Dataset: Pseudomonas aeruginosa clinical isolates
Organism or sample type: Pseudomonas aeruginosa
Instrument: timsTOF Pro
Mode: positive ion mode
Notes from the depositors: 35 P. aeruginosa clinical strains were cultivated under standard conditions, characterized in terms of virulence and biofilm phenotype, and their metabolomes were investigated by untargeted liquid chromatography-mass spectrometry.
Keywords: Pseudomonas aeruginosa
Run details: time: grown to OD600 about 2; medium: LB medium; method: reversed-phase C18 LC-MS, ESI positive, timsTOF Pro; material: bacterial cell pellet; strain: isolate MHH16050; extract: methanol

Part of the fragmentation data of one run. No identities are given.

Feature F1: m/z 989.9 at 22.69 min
91.5|100 / 97.3|4 / 130.2|5 / 143.0|5 / 157.0|6 / 157.0|5 / 158.9|58 / 172.8|7 / 174.9|7 / 194.0|6 / 195.8|5 / 224.7|5 / 226.7|67 / 227.7|6 / 232.8|5 / 266.9|5 / 361.1|6 / 363.1|36 / 386.3|4 / 431.7|72 / 432.8|5 / 500.6|22 / 502.6|5 / 569.8|10 / 639.2|9 / 708.8|5 / 784.2|6 / 990.2|5

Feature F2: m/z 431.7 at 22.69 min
91.5|100 / 101.5|18 / 158.9|61 / 226.7|63 / 227.7|3 / 430.1|8

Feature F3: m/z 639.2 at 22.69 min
63.7|3 / 91.5|62 / 156.9|5 / 158.9|22 / 174.0|2 / 224.7|5 / 226.7|100 / 227.7|2 / 248.9|2 / 292.7|4 / 363.1|3 / 432.7|3 / 638.9|7

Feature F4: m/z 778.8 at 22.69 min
91.5|85 / 108.3|2 / 143.0|2 / 157.0|11 / 158.9|13 / 164.9|5 / 165.1|3 / 166.1|3 / 174.9|4 / 177.0|3 / 178.9|6 / 226.7|100 / 227.7|4 / 237.9|3 / 244.8|2 / 290.0|2 / 292.7|12 / 294.8|6 / 345.2|2 / 363.1|15 / 431.7|12 / 498.6|4 / 569.8|4 / 577.4|3 / 706.4|3 / 776.6|3 / 778.4|3 / 778.4|4

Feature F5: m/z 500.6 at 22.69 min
91.5|100 / 157.0|2 / 159.0|75 / 183.9|2 / 203.9|2 / 224.7|6 / 226.7|76 / 294.8|2 / 499.1|3

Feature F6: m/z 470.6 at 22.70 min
63.7|3 / 81.6|7 / 86.5|9 / 130.2|12 / 140.1|5 / 154.1|4 / 159.0|5 / 160.1|3 / 170.9|3 / 177.0|4 / 226.7|3 / 239.9|3 / 252.9|4 / 255.9|3 / 259.0|5 / 265.7|9 / 272.0|3 / 283.0|3 / 288.9|5 / 315.2|4 / 329.1|12 / 384.6|4 / 428.1|3 / 430.1|3 / 468.7|5 / 470.6|4 / 470.6|100 / 470.7|3

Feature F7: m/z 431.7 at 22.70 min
59.8|3 / 91.5|100 / 101.5|11 / 158.9|88 / 226.7|59 / 227.7|3 / 430.1|6

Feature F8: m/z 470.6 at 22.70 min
69.7|6 / 81.5|8 / 91.5|10 / 102.5|5 / 130.2|18 / 131.2|5 / 133.2|5 / 134.2|5 / 157.0|13 / 159.0|15 / 160.1|5 / 170.9|8 / 176.0|8 / 188.0|5 / 197.9|8 / 209.9|6 / 226.9|5 / 229.8|5 / 265.7|5 / 266.7|6 / 270.0|7 / 283.0|7 / 329.1|6 / 412.0|5 / 425.0|5 / 441.3|6 / 470.6|100 / 470.7|7

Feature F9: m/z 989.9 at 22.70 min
60.8|3 / 85.6|4 / 91.5|100 / 92.5|5 / 143.0|8 / 157.0|19 / 159.0|20 / 162.0|3 / 176.0|4 / 177.0|3 / 180.8|3 / 190.0|4 / 224.7|7 / 226.7|31 / 227.7|4 / 230.7|3 / 240.8|3 / 294.8|3 / 346.9|4 / 363.1|16 / 429.7|5 / 431.7|22 / 432.1|4 / 433.8|3 / 500.6|8 / 569.8|4 / 639.2|3 / 778.8|4

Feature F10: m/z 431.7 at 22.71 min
59.8|5 / 91.5|98 / 101.5|15 / 157.0|2 / 158.9|100 / 226.7|66 / 227.7|3 / 430.1|7 / 432.1|2

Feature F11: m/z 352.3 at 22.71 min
81.5|15 / 81.6|100 / 82.6|6 / 91.5|20 / 94.5|10 / 95.5|6 / 95.5|4 / 97.5|2 / 108.4|4 / 122.3|13 / 123.3|3 / 125.3|5 / 149.1|3 / 150.1|16 / 156.9|3 / 158.9|10 / 164.1|3 / 165.1|23 / 168.0|3 / 191.0|2 / 191.9|7 / 193.9|55 / 194.9|4 / 209.9|4 / 210.9|6 / 216.7|5 / 293.0|3 / 309.0|2

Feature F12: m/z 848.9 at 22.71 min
91.5|100 / 108.4|2 / 134.2|2 / 157.0|6 / 158.9|17 / 182.8|2 / 224.7|3 / 226.7|53 / 227.7|3 / 292.7|5 / 294.8|3 / 361.3|2 / 363.1|20 / 365.1|2 / 387.5|2 / 429.7|2 / 431.7|17 / 498.6|4 / 500.6|4 / 846.6|3 / 848.9|3

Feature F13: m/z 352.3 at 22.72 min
65.7|5 / 70.7|4 / 81.5|7 / 81.6|100 / 83.6|3 / 91.5|17 / 94.5|13 / 95.5|10 / 108.4|7 / 122.3|5 / 136.2|4 / 149.0|7 / 150.1|14 / 151.1|3 / 151.1|3 / 158.9|10 / 165.1|22 / 171.1|3 / 191.9|6 / 193.9|66 / 209.9|13 / 210.9|6 / 224.7|5 / 226.7|8 / 226.8|4 / 233.9|4 / 246.9|3 / 246.9|4

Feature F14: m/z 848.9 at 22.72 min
63.7|5 / 81.5|4 / 91.5|100 / 157.0|24 / 158.9|4 / 158.9|15 / 171.1|3 / 224.7|3 / 226.7|76 / 292.7|9 / 294.8|12 / 296.8|3 / 361.1|6 / 363.1|16 / 364.1|3 / 393.7|4 / 431.7|14 / 483.8|3 / 498.6|5 / 500.6|6 / 510.3|3 / 571.8|3 / 631.6|3 / 746.7|3 / 798.7|4 / 846.6|5 / 846.8|3 / 849.0|3

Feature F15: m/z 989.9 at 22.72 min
91.5|100 / 107.3|4 / 134.2|4 / 157.0|32 / 158.9|5 / 158.9|34 / 162.9|5 / 164.9|6 / 174.8|4 / 226.7|53 / 274.9|4 / 292.7|18 / 294.7|4 / 295.8|4 / 361.1|4 / 361.3|4 / 363.1|20 / 423.6|6 / 431.7|34 / 432.7|10 / 498.6|8 / 500.6|4 / 511.4|4 / 569.8|12 / 575.9|4 / 708.9|6 / 727.3|4 / 922.2|4

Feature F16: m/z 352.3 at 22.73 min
79.6|6 / 81.5|18 / 81.6|100 / 82.6|5 / 91.5|19 / 94.5|11 / 108.4|4 / 121.3|4 / 122.3|10 / 131.2|6 / 136.2|4 / 137.2|6 / 147.1|5 / 147.1|5 / 150.1|24 / 151.1|6 / 156.9|5 / 159.0|8 / 164.1|5 / 165.1|11 / 181.0|5 / 191.9|4 / 193.9|53 / 194.9|6 / 196.9|4 / 209.9|5 / 210.9|6 / 216.7|4

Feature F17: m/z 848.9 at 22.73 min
91.5|95 / 101.5|4 / 147.0|4 / 157.0|20 / 158.9|43 / 164.0|5 / 169.0|3 / 184.8|5 / 217.9|3 / 226.7|100 / 227.7|5 / 243.9|4 / 265.7|4 / 270.9|3 / 271.7|4 / 292.7|4 / 294.8|11 / 361.1|5 / 363.1|41 / 388.6|4 / 422.6|4 / 431.7|38 / 498.6|4 / 500.6|5 / 508.2|4 / 813.5|3 / 825.9|4 / 846.6|4

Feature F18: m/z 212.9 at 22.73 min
78.6|4 / 109.4|2 / 111.4|5 / 116.3|5 / 118.3|4 / 120.3|4 / 128.2|5 / 129.2|3 / 130.2|6 / 143.1|8 / 144.1|6 / 144.2|14 / 154.1|3 / 155.1|2 / 155.1|3 / 167.0|5 / 169.0|77 / 169.7|3 / 170.0|32 / 171.0|8 / 193.9|3 / 196.9|2 / 197.9|37 / 210.9|3 / 212.9|100 / 212.9|5

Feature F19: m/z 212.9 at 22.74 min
93.5|3 / 102.4|4 / 115.3|3 / 117.3|2 / 129.2|2 / 140.2|2 / 143.1|4 / 144.1|3 / 145.1|3 / 153.1|1 / 155.1|12 / 168.0|2 / 169.0|37 / 170.0|17 / 170.3|1 / 195.9|3 / 197.9|20 / 198.7|2 / 212.9|100

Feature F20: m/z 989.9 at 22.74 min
91.5|100 / 92.4|4 / 107.3|7 / 143.0|5 / 157.0|13 / 159.0|34 / 162.0|4 / 173.9|4 / 176.0|4 / 184.0|4 / 226.7|40 / 233.8|3 / 240.8|6 / 265.7|5 / 292.7|5 / 294.8|4 / 296.7|4 / 361.1|5 / 363.1|10 / 429.7|7 / 431.7|32 / 498.6|7 / 500.6|6 / 567.7|5 / 569.8|5 / 640.6|4 / 919.3|4 / 922.2|5

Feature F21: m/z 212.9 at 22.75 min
95.5|2 / 101.4|2 / 115.3|1 / 118.3|2 / 128.2|2 / 129.2|1 / 130.2|2 / 141.1|1 / 142.2|2 / 143.1|2 / 144.2|9 / 153.1|1 / 154.1|2 / 155.1|1 / 156.1|1 / 166.0|2 / 168.0|2 / 169.0|37 / 170.0|18 / 171.0|4 / 172.0|1 / 181.0|1 / 182.0|1 / 184.0|2 / 194.9|1 / 197.9|21 / 198.9|2 / 212.9|100

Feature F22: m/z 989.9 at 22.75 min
72.6|6 / 91.5|100 / 99.3|6 / 125.2|5 / 151.0|5 / 157.0|15 / 158.9|29 / 159.9|4 / 161.0|5 / 161.0|7 / 162.0|6 / 176.0|4 / 177.0|5 / 224.7|4 / 226.7|37 / 292.7|10 / 294.8|9 / 296.9|4 / 322.9|4 / 363.1|20 / 364.1|6 / 385.6|4 / 429.7|5 / 431.7|29 / 432.7|5 / 500.6|9 / 628.9|4 / 922.2|5

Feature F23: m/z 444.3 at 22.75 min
81.5|4 / 102.5|5 / 120.3|5 / 173.0|6 / 174.0|6 / 174.0|6 / 202.0|4 / 242.7|8 / 270.8|5 / 273.9|3 / 398.6|4 / 414.9|4 / 444.2|5 / 444.3|100

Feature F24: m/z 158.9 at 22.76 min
65.7|10 / 91.5|100 / 91.5|5 / 115.3|5 / 117.3|6 / 130.2|5 / 131.2|7 / 131.2|3 / 143.2|5

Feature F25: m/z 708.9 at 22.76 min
60.8|2 / 91.5|56 / 157.0|7 / 159.0|14 / 224.7|5 / 226.7|100 / 227.7|4 / 237.9|2 / 292.7|4 / 294.8|6 / 363.1|12 / 364.1|3 / 637.7|2 / 706.8|2 / 708.7|4

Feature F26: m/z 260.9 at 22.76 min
81.6|5 / 104.4|7 / 129.2|7 / 130.2|5 / 133.1|6 / 133.2|9 / 146.1|8 / 147.1|9 / 148.1|7 / 162.0|7 / 175.0|12 / 187.9|11 / 188.9|4 / 260.9|100 / 260.9|14

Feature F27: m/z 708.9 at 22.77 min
91.5|65 / 133.2|3 / 157.0|7 / 158.9|22 / 162.0|2 / 174.8|3 / 224.7|6 / 226.7|100 / 227.7|7 / 228.7|3 / 292.7|4 / 294.8|14 / 363.1|10 / 431.7|3 / 706.6|7 / 708.6|4 / 708.7|8

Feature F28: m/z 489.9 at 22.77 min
73.7|3 / 81.5|11 / 91.5|35 / 122.3|4 / 149.1|4 / 153.1|5 / 159.0|8 / 165.1|8 / 166.1|4 / 174.0|4 / 182.0|4 / 192.9|3 / 193.9|5 / 194.9|4 / 199.9|4 / 207.9|4 / 216.7|21 / 218.8|4 / 226.7|25 / 249.9|4 / 253.9|3 / 323.2|3 / 425.5|3 / 454.4|4 / 487.9|6 / 489.9|100 / 489.9|22 / 490.0|12

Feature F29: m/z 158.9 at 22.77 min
58.8|3 / 65.7|7 / 91.5|100 / 91.5|4 / 115.3|10 / 119.3|3 / 128.2|2 / 130.2|9 / 131.2|2 / 140.2|3 / 141.2|4 / 159.1|3

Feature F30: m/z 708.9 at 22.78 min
59.8|2 / 91.5|45 / 157.0|4 / 159.0|13 / 224.7|5 / 226.7|100 / 227.7|5 / 292.7|12 / 294.8|6 / 363.1|13 / 385.5|2 / 386.5|2 / 431.7|4 / 431.8|2 / 706.8|2 / 708.6|3 / 708.7|3

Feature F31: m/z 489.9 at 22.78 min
65.7|4 / 81.5|16 / 83.5|4 / 89.6|4 / 91.5|21 / 92.5|4 / 94.5|5 / 107.4|4 / 157.0|5 / 159.0|7 / 160.1|3 / 165.1|7 / 166.1|5 / 166.9|4 / 173.0|3 / 191.0|5 / 193.9|7 / 194.9|4 / 216.7|12 / 216.8|3 / 226.7|34 / 227.7|6 / 234.9|3 / 284.9|3 / 448.4|3 / 489.9|100 / 489.9|13 / 490.0|6

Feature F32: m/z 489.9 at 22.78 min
81.5|10 / 81.6|7 / 91.5|21 / 91.5|3 / 107.4|8 / 115.4|2 / 121.3|2 / 144.2|3 / 155.1|2 / 158.9|18 / 165.1|5 / 166.1|3 / 166.5|3 / 170.0|3 / 193.9|15 / 216.7|21 / 218.7|4 / 226.7|28 / 250.1|3 / 282.8|3 / 346.3|3 / 355.4|3 / 427.2|3 / 437.6|2 / 488.0|3 / 489.9|100 / 489.9|13 / 490.0|4

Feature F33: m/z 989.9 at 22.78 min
59.8|5 / 59.8|4 / 91.5|100 / 92.5|3 / 124.2|4 / 148.1|4 / 157.0|13 / 158.9|5 / 158.9|40 / 226.7|39 / 227.7|5 / 244.7|4 / 252.7|4 / 292.7|9 / 294.8|13 / 305.0|4 / 363.1|16 / 364.1|4 / 429.7|4 / 431.7|50 / 432.7|4 / 473.2|5 / 498.6|5 / 500.6|12 / 567.7|5 / 569.8|12 / 572.8|4 / 988.2|4

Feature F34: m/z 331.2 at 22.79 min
135.1|9 / 158.1|6 / 159.1|10 / 159.1|21 / 172.0|5 / 193.9|9 / 218.9|6 / 257.9|4 / 259.4|7 / 264.9|10 / 301.0|4 / 315.1|5 / 331.2|5 / 331.2|100 / 331.4|5

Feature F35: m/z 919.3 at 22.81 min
91.5|100 / 92.5|4 / 93.4|5 / 101.5|5 / 157.0|18 / 158.9|5 / 158.9|36 / 174.0|4 / 176.0|5 / 184.8|4 / 212.9|4 / 224.7|8 / 226.7|67 / 226.7|4 / 230.7|4 / 293.7|5 / 294.8|11 / 363.1|34 / 421.6|4 / 429.7|12 / 431.7|23 / 438.8|5 / 498.6|4 / 500.6|5 / 501.6|4 / 569.8|4 / 919.1|4 / 919.7|4

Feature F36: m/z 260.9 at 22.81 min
104.4|9 / 130.2|10 / 146.1|18 / 147.1|14 / 175.0|27 / 187.9|6 / 189.0|9 / 190.8|11 / 201.9|8 / 260.9|100 / 260.9|11

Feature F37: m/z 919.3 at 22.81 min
91.5|100 / 157.0|22 / 159.0|32 / 159.9|2 / 162.9|3 / 182.0|3 / 184.8|2 / 191.0|3 / 192.9|2 / 193.9|4 / 224.7|3 / 226.7|27 / 228.7|3 / 282.9|3 / 294.8|10 / 307.0|3 / 314.0|2 / 336.9|3 / 339.2|3 / 363.1|29 / 429.7|4 / 431.7|23 / 432.7|5 / 498.6|3 / 500.6|6 / 708.9|2 / 770.5|2 / 917.5|2

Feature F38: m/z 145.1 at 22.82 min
63.7|68 / 104.3|11 / 122.2|33 / 132.1|100 / 133.1|2

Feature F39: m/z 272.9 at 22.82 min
120.3|3 / 130.2|4 / 136.1|6 / 143.2|4 / 159.1|10 / 172.0|13 / 173.0|5 / 242.8|8 / 272.9|100 / 273.0|5

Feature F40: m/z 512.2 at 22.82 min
60.8|4 / 87.6|4 / 89.6|2 / 111.4|3 / 126.3|2 / 172.8|2 / 177.0|2 / 178.0|3 / 180.0|2 / 188.0|3 / 190.0|4 / 213.9|2 / 214.9|2 / 245.9|3 / 285.9|2 / 319.1|2 / 326.2|2 / 366.5|2 / 375.4|3 / 390.7|2 / 413.0|2 / 451.4|3 / 470.6|9 / 496.1|3 / 510.3|9 / 512.2|100 / 512.3|4 / 512.4|10

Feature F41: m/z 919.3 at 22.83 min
59.8|4 / 65.7|3 / 91.5|100 / 92.4|3 / 135.1|4 / 157.0|27 / 159.0|23 / 162.0|6 / 166.1|4 / 181.8|3 / 224.7|6 / 226.7|59 / 228.7|3 / 231.8|4 / 241.9|3 / 242.7|3 / 292.7|6 / 294.8|3 / 306.8|3 / 361.1|5 / 363.1|23 / 365.1|6 / 431.7|35 / 483.5|3 / 499.6|4 / 500.6|8 / 592.2|4 / 596.2|3

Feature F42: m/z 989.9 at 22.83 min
59.8|7 / 67.7|10 / 91.5|100 / 92.5|6 / 145.2|7 / 157.0|24 / 159.0|78 / 174.0|10 / 176.0|6 / 203.9|6 / 216.8|7 / 226.7|93 / 242.7|10 / 272.9|5 / 294.8|6 / 311.9|10 / 319.0|6 / 363.1|54 / 364.1|8 / 429.7|11 / 431.7|57 / 432.7|6 / 442.2|6 / 500.6|17 / 569.8|8 / 639.2|7 / 708.9|6 / 987.2|7

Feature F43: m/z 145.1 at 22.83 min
63.7|59 / 104.3|11 / 122.2|26 / 132.1|100 / 133.1|3

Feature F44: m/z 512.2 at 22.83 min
81.6|3 / 91.5|3 / 101.5|7 / 130.2|4 / 133.2|4 / 160.1|3 / 177.0|2 / 197.9|4 / 200.0|3 / 217.8|3 / 220.9|2 / 238.7|3 / 238.9|2 / 271.0|2 / 279.0|2 / 287.0|2 / 398.8|2 / 437.3|2 / 444.3|3 / 456.4|2 / 470.6|14 / 471.6|2 / 510.2|2 / 510.3|6 / 512.2|100 / 512.3|3 / 512.3|2 / 512.4|7

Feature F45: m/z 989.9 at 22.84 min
91.5|100 / 101.5|3 / 103.4|5 / 139.1|4 / 157.0|26 / 158.9|45 / 165.1|4 / 177.0|4 / 214.8|3 / 214.8|4 / 217.9|4 / 218.8|5 / 224.7|4 / 226.7|58 / 274.9|5 / 294.8|7 / 297.0|3 / 363.1|26 / 429.7|5 / 431.7|35 / 467.3|3 / 496.0|4 / 500.6|14 / 569.8|5 / 626.9|4 / 708.9|6 / 777.4|4 / 778.8|4

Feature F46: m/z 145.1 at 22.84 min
63.7|100 / 104.3|12 / 122.2|17 / 132.1|75

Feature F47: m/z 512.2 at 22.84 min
81.6|3 / 85.6|2 / 89.6|3 / 105.4|4 / 133.2|3 / 150.1|2 / 155.1|3 / 177.0|4 / 185.0|2 / 197.9|2 / 201.0|2 / 213.9|2 / 215.9|2 / 228.9|2 / 238.7|2 / 300.0|2 / 312.1|2 / 374.5|2 / 409.9|2 / 444.2|2 / 461.9|2 / 470.6|8 / 471.6|3 / 510.4|4 / 512.2|100 / 512.3|4 / 512.4|8 / 512.4|2

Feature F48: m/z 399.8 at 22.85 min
69.7|7 / 81.6|10 / 82.6|4 / 89.6|4 / 94.5|7 / 94.5|4 / 101.5|5 / 127.2|3 / 143.2|4 / 147.1|4 / 153.1|4 / 158.9|4 / 159.1|3 / 166.1|2 / 174.0|5 / 193.9|3 / 194.8|3 / 207.9|3 / 210.9|6 / 248.8|4 / 272.9|5 / 399.6|6 / 399.7|5 / 399.8|100

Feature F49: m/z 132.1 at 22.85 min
45.9|3 / 55.8|3 / 56.8|3 / 59.8|14 / 60.8|6 / 61.7|6 / 63.7|100 / 63.7|3 / 64.2|2 / 65.6|55 / 72.7|3 / 73.7|3 / 77.6|5 / 83.6|3 / 86.6|3 / 93.4|3 / 105.4|2 / 132.1|7

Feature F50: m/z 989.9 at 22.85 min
59.8|6 / 91.5|100 / 117.4|5 / 157.0|27 / 158.9|92 / 162.0|10 / 175.6|5 / 216.7|4 / 226.7|66 / 230.9|7 / 245.7|5 / 252.7|4 / 262.8|5 / 292.7|8 / 339.1|5 / 363.1|23 / 431.7|68 / 499.6|6 / 499.9|5 / 500.6|13 / 503.8|5 / 569.8|6 / 698.6|4 / 711.6|5 / 766.4|5 / 778.8|7 / 908.9|5 / 989.7|4

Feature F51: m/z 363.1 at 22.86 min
91.5|100 / 158.9|41 / 226.7|14
